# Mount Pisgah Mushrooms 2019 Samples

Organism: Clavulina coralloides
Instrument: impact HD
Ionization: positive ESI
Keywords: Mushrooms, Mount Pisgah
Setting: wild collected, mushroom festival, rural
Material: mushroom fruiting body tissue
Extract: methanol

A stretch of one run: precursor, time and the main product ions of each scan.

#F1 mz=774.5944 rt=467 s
INTENSE (> 20 %):
774.590,771.492,758.591,498.377
MODERATE (5–20 %):
772.491,771.641,759.608,615.497,589.485,513.361,512.355,499.370,261.207,184.055
FAINT (≤ 5 %):
772.654,480.363,277.196,236.139

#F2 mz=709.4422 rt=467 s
INTENSE (> 20 %):
709.441,693.444,612.469,611.465,595.467,573.487
MODERATE (5–20 %):
707.500,694.449,663.458,615.493,613.480,607.393,596.475,551.327,495.262,433.237,277.208,120.942

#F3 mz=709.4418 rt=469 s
INTENSE (> 20 %):
709.445,612.467,611.465,595.469
MODERATE (5–20 %):
707.509,693.450,615.499,613.476,607.395,596.474,574.491,573.483,551.332,453.192,433.220,277.205,120.942,95.058

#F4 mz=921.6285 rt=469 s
INTENSE (> 20 %):
921.630
MODERATE (5–20 %):
918.611,757.451,647.437,646.419,645.416,331.177
FAINT (≤ 5 %):
919.605,917.615,613.418,367.125,184.961,133.077,64.941

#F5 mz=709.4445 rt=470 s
INTENSE (> 20 %):
709.443,612.469,611.466,595.469
MODERATE (5–20 %):
707.492,693.446,629.475,615.500,613.471,607.395,596.472,574.492,573.490,551.330,495.262,433.227,415.216,277.205

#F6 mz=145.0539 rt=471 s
INTENSE (> 20 %):
145.053,128.026
MODERATE (5–20 %):
130.015,129.021,121.942,77.008,64.895,62.900
FAINT (≤ 5 %):
119.029

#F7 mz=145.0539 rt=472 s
INTENSE (> 20 %):
145.053,129.021,128.026,121.943,62.898
MODERATE (5–20 %):
131.935,123.941,98.068,64.895

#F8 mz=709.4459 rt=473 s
INTENSE (> 20 %):
709.449,613.474,612.465,611.464,595.467,551.326
MODERATE (5–20 %):
707.500,693.442,663.453,607.394,596.475,574.492,573.488,495.260,433.224,277.206,176.046,120.943

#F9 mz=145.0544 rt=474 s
INTENSE (> 20 %):
128.026
MODERATE (5–20 %):
145.054,130.018,129.021,123.939,121.941,64.897,62.899
FAINT (≤ 5 %):
105.018

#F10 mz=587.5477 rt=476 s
INTENSE (> 20 %):
587.548
MODERATE (5–20 %):
184.960
FAINT (≤ 5 %):
585.386,242.922,192.989,179.051,176.044,162.032,84.015

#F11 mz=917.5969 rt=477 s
INTENSE (> 20 %):
917.597
MODERATE (5–20 %):
915.696,643.405,637.484,628.419,627.402
FAINT (≤ 5 %):
379.141,273.174

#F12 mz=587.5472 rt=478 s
INTENSE (> 20 %):
587.547
MODERATE (5–20 %):
176.048
FAINT (≤ 5 %):
585.433,558.009,459.326,218.901,192.993,190.028,184.959,162.029
